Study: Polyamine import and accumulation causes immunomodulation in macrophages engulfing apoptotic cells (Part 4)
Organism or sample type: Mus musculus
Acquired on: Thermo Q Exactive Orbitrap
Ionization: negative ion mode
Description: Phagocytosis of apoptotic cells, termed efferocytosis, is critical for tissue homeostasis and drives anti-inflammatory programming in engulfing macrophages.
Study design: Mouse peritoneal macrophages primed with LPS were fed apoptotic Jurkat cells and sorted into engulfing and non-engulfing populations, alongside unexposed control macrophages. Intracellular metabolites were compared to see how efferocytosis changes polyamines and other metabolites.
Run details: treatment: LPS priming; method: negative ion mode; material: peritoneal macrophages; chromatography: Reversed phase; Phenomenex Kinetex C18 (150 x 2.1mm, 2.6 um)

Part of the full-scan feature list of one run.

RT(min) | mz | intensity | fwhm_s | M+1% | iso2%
1.98 | 375.293 | 7.9e5 | 13 | 23 | 3
1.99 | 293.175 | 4.6e5 | 2 | 17 | -
1.99 | 390.312 | 3.5e5 | 15 | - | -
1.99 | 351.202 | 3.3e5 | 11 | 19 | -
1.99 | 365.218 | 2.3e5 | 15 | 21 | -
1.99 | 467.286 | 1.8e5 | 14 | 36 | -
2.01 | 239.059 | 8.2e5 | 2 | - | -
2.07 | 157.122 | 1.5e6 | 2 | 10 | -
2.08 | 106.039 | 5.4e6 | 5 | - | -
2.13 | 106.039 | 6.7e6 | 3 | 6 | -
2.16 | 106.039 | 8.1e6 | 2 | - | -
2.19 | 107.035 | 1.3e6 | 7 | - | -
2.19 | 107.043 | 5.4e5 | 3 | - | -
2.19 | 108.019 | 3.2e5 | 7 | - | -
2.21 | 106.039 | 9.9e6 | 3 | 6 | -
2.21 | 120.019 | 4.8e5 | 6 | - | -
2.24 | 107.035 | 2.1e6 | 3 | - | -
2.25 | 106.039 | 1.3e7 | 4 | - | -
2.26 | 73.015 | 2.9e5 | 16 | - | -
2.27 | 107.043 | 7.8e5 | 2 | - | -
2.31 | 118.040 | 4.6e5 | 15 | - | -
2.33 | 106.039 | 1.6e7 | 5 | - | -
2.34 | 389.309 | 1.5e6 | 45 | - | -
2.34 | 120.019 | 5.7e5 | 10 | - | -
2.34 | 118.040 | 5.2e5 | 4 | - | -
2.35 | 107.035 | 3.0e6 | 8 | - | -
2.35 | 145.051 | 9.9e5 | 13 | - | -
2.35 | 107.043 | 9.9e5 | 6 | 2 | -
2.35 | 93.008 | 3.7e5 | 14 | - | -
2.40 | 65.013 | 4.5e5 | 20 | - | -
2.40 | 106.039 | 1.6e7 | 5 | 6 | -
2.44 | 106.039 | 1.8e7 | 2 | - | -
2.44 | 117.927 | 5.5e5 | 25 | - | -
2.47 | 106.039 | 1.9e7 | 2 | 6 | -
2.47 | 107.035 | 3.6e6 | 6 | - | -
2.50 | 106.039 | 2.0e7 | 4 | - | -
2.50 | 116.927 | 4.7e6 | 17 | - | -
2.50 | 107.035 | 3.7e6 | 2 | 0 | -
2.50 | 145.051 | 1.2e6 | 8 | - | -
2.50 | 118.040 | 6.3e5 | 16 | - | -
2.50 | 65.013 | 4.8e5 | 22 | - | -
2.51 | 134.035 | 5.0e5 | 27 | - | -
2.52 | 107.043 | 1.2e6 | 6 | - | -
2.53 | 116.927 | 4.3e6 | 2 | - | -
2.55 | 227.201 | 2.8e5 | 2 | 13 | -
2.59 | 107.035 | 3.5e6 | 4 | - | -
2.59 | 107.043 | 1.1e6 | 2 | 3 | -
2.60 | 145.051 | 1.2e6 | 9 | - | -
2.61 | 124.050 | 4.4e5 | 2 | - | -
2.65 | 279.232 | 3.0e5 | 2 | 19 | -
2.67 | 106.039 | 2.0e7 | 6 | - | -
2.67 | 107.035 | 3.9e6 | 4 | - | -
2.67 | 124.050 | 4.8e5 | 4 | - | -
2.71 | 106.039 | 1.8e7 | 2 | 5 | -
2.72 | 124.050 | 4.5e5 | 2 | - | -
2.73 | 106.039 | 1.9e7 | 2 | 5 | -
2.73 | 145.051 | 1.3e6 | 6 | - | -
2.73 | 109.039 | 9.1e5 | 74 | - | -
2.73 | 118.040 | 6.3e5 | 6 | - | -
2.74 | 107.043 | 1.2e6 | 4 | - | -
2.74 | 120.019 | 4.2e5 | 9 | - | -
2.75 | 107.035 | 3.9e6 | 5 | - | -
2.79 | 118.040 | 6.2e5 | 3 | - | -
2.80 | 106.039 | 2.0e7 | 5 | - | -
2.80 | 107.035 | 3.9e6 | 2 | - | -
2.82 | 107.035 | 3.5e6 | 2 | - | -
2.89 | 107.035 | 4.6e6 | 2 | - | -
2.89 | 108.019 | 5.5e5 | 40 | - | -
2.89 | 65.997 | 2.7e5 | 43 | - | -
2.93 | 255.232 | 1.0e7 | 3 | 18 | 1
2.93 | 585.528 | 2.6e5 | 3 | 42 | 8
2.93 | 511.472 | 2.0e5 | 2 | 42 | -
2.94 | 106.039 | 2.3e7 | 8 | 6 | -
2.94 | 130.040 | 8.3e5 | 47 | - | -
2.94 | 121.050 | 7.2e5 | 63 | - | -
2.94 | 65.013 | 5.8e5 | 7 | - | -
2.94 | 186.077 | 2.9e5 | 92 | - | -
2.94 | 107.035 | 5.0e6 | 5 | - | -
2.94 | 145.051 | 1.5e6 | 15 | - | -
2.94 | 118.040 | 7.5e5 | 13 | - | -
2.97 | 281.248 | 7.1e5 | 2 | 20 | -
2.97 | 107.043 | 1.4e6 | 8 | - | -
3.02 | 106.039 | 2.7e7 | 7 | - | -
3.02 | 107.035 | 5.9e6 | 2 | - | -
3.02 | 145.051 | 1.6e6 | 4 | - | -
3.02 | 134.035 | 7.0e5 | 26 | - | -
3.02 | 65.013 | 6.7e5 | 6 | - | -
3.06 | 66.008 | 3.7e5 | 49 | - | -
3.07 | 107.035 | 4.8e6 | 2 | - | -
3.07 | 120.019 | 8.7e5 | 18 | - | -
3.07 | 108.019 | 6.8e5 | 11 | - | -
3.09 | 134.035 | 6.7e5 | 4 | - | -
3.10 | 145.051 | 1.5e6 | 3 | - | -
3.11 | 65.013 | 6.7e5 | 5 | - | -
3.12 | 106.039 | 2.5e7 | 6 | 6 | -
3.12 | 107.035 | 5.5e6 | 6 | - | -
3.12 | 124.014 | 4.2e5 | 27 | - | -
3.20 | 107.043 | 1.6e6 | 3 | 2 | -
3.20 | 118.040 | 7.8e5 | 14 | - | -
3.21 | 65.013 | 7.4e5 | 5 | - | -
3.22 | 107.035 | 6.2e6 | 2 | - | -
3.22 | 130.040 | 8.3e5 | 15 | 8 | -
3.22 | 66.008 | 4.6e5 | 9 | - | -
3.25 | 107.035 | 5.5e6 | 2 | 0 | -
3.25 | 145.051 | 1.6e6 | 2 | - | -
3.27 | 120.019 | 9.9e5 | 6 | - | -
3.28 | 107.043 | 1.4e6 | 5 | - | -
3.29 | 145.051 | 1.7e6 | 2 | - | -
3.30 | 130.040 | 8.5e5 | 5 | - | -
3.30 | 134.035 | 7.8e5 | 39 | 6 | -
3.30 | 157.051 | 5.4e5 | 88 | - | -
3.30 | 146.035 | 2.6e5 | 64 | 8 | 6
3.30 | 141.019 | 1.9e5 | 43 | - | -
3.30 | 131.035 | 1.8e6 | 58 | 6 | 5
3.30 | 122.034 | 9.5e5 | 89 | - | -
3.30 | 108.019 | 7.6e5 | 8 | - | -
3.30 | 69.008 | 7.0e5 | 34 | - | -
3.30 | 172.062 | 5.0e5 | 63 | - | -
3.30 | 117.019 | 4.2e5 | 51 | - | -
3.30 | 143.035 | 1.8e5 | 57 | - | -
3.31 | 145.051 | 1.7e6 | 2 | - | -
3.31 | 65.013 | 7.8e5 | 6 | - | -
3.31 | 109.039 | 7.6e5 | 5 | - | -
3.31 | 99.018 | 7.6e5 | 30 | - | -
3.31 | 108.038 | 2.8e5 | 63 | - | -
3.31 | 158.046 | 2.6e5 | 63 | - | -
3.31 | 121.027 | 2.3e5 | 55 | - | -
3.32 | 106.039 | 2.6e7 | 4 | - | -
3.32 | 123.019 | 2.0e5 | 55 | - | -
3.35 | 65.013 | 7.5e5 | 2 | - | -
3.36 | 107.035 | 6.1e6 | 7 | - | -
3.36 | 120.019 | 1.0e6 | 5 | - | -
3.36 | 130.040 | 8.7e5 | 8 | - | -
3.36 | 134.058 | 2.1e5 | 56 | - | -
3.36 | 145.051 | 1.7e6 | 5 | - | -
3.39 | 65.013 | 7.9e5 | 21 | - | -
3.40 | 108.019 | 8.0e5 | 14 | 5 | -
3.40 | 66.008 | 4.3e5 | 30 | - | -
3.40 | 94.003 | 4.1e5 | 51 | - | -
3.40 | 106.043 | 1.7e5 | 11 | - | -
3.43 | 106.039 | 2.6e7 | 1 | 6 | -
3.43 | 145.051 | 1.8e6 | 2 | - | -
3.43 | 138.029 | 2.0e5 | 59 | - | -
3.45 | 213.088 | 2.1e5 | 63 | - | -
3.45 | 161.046 | 2.1e5 | 90 | - | -
3.46 | 283.264 | 7.0e6 | 3 | 19 | 2
3.46 | 107.035 | 5.5e6 | 2 | - | -
3.46 | 120.019 | 9.5e5 | 3 | - | -
3.48 | 73.015 | 4.0e5 | 41 | - | -
3.51 | 106.039 | 2.5e7 | 1 | - | -
3.51 | 145.051 | 1.6e6 | 1 | - | -
3.51 | 120.019 | 9.1e5 | 1 | - | -
3.51 | 118.040 | 7.9e5 | 21 | - | -
3.54 | 120.019 | 1.0e6 | 3 | - | -
3.54 | 130.040 | 7.8e5 | 17 | - | -
3.54 | 118.003 | 6.1e5 | 41 | - | -
3.54 | 124.014 | 5.2e5 | 29 | 6 | -
3.54 | 147.030 | 3.1e5 | 54 | - | -
3.54 | 132.019 | 2.8e5 | 50 | - | -
3.54 | 135.030 | 2.7e5 | 85 | 6 | -
3.54 | 109.003 | 2.5e5 | 49 | - | -
3.54 | 159.030 | 2.3e5 | 54 | - | -
3.54 | 133.998 | 1.9e5 | 46 | - | -
3.55 | 106.039 | 2.5e7 | 8 | - | -
3.55 | 107.035 | 5.8e6 | 11 | - | -
3.55 | 145.051 | 1.6e6 | 3 | - | -
3.55 | 100.998 | 1.0e6 | 54 | - | -
3.55 | 99.018 | 8.1e5 | 63 | - | -
3.55 | 97.003 | 3.5e5 | 51 | - | -
3.56 | 82.028 | 4.3e5 | 70 | - | -
3.56 | 108.055 | 2.1e5 | 56 | - | -
3.63 | 106.039 | 2.5e7 | 5 | - | -
3.63 | 93.008 | 9.4e5 | 50 | - | -
3.63 | 90.008 | 8.3e5 | 49 | - | -
3.63 | 65.997 | 4.2e5 | 50 | 4 | -
3.64 | 69.008 | 8.0e5 | 26 | - | -
3.64 | 80.000 | 6.3e5 | 49 | - | -
3.66 | 106.043 | 1.7e5 | 10 | - | -
3.68 | 108.019 | 8.0e5 | 9 | - | -
3.68 | 121.998 | 2.2e5 | 49 | - | -
3.70 | 107.043 | 1.6e6 | 6 | - | -
3.70 | 145.051 | 1.6e6 | 11 | - | -
3.71 | 117.927 | 1.2e6 | 9 | - | -
3.74 | 106.039 | 2.2e7 | 2 | - | -
3.74 | 116.927 | 2.1e7 | 4 | 0 | 1
3.74 | 117.927 | 2.5e6 | 3 | 6 | -
3.74 | 114.933 | 1.0e6 | 4 | - | -
3.74 | 133.051 | 9.4e5 | 91 | 7 | -
3.74 | 121.050 | 7.4e5 | 28 | 6 | -
3.74 | 110.034 | 5.5e5 | 16 | 3 | -
3.74 | 163.061 | 3.8e5 | 88 | - | -
3.74 | 147.066 | 3.4e5 | 97 | 12 | -
3.74 | 171.066 | 2.8e5 | 92 | - | -
3.74 | 149.046 | 2.4e5 | 89 | - | -
3.75 | 134.893 | 2.0e6 | 1 | - | -
3.75 | 132.055 | 9.4e5 | 92 | 8 | 7
3.75 | 120.055 | 8.8e5 | 94 | - | -
3.75 | 118.040 | 7.2e5 | 2 | - | -
3.75 | 136.890 | 6.1e5 | 1 | - | -
3.75 | 136.050 | 4.2e5 | 86 | 8 | -
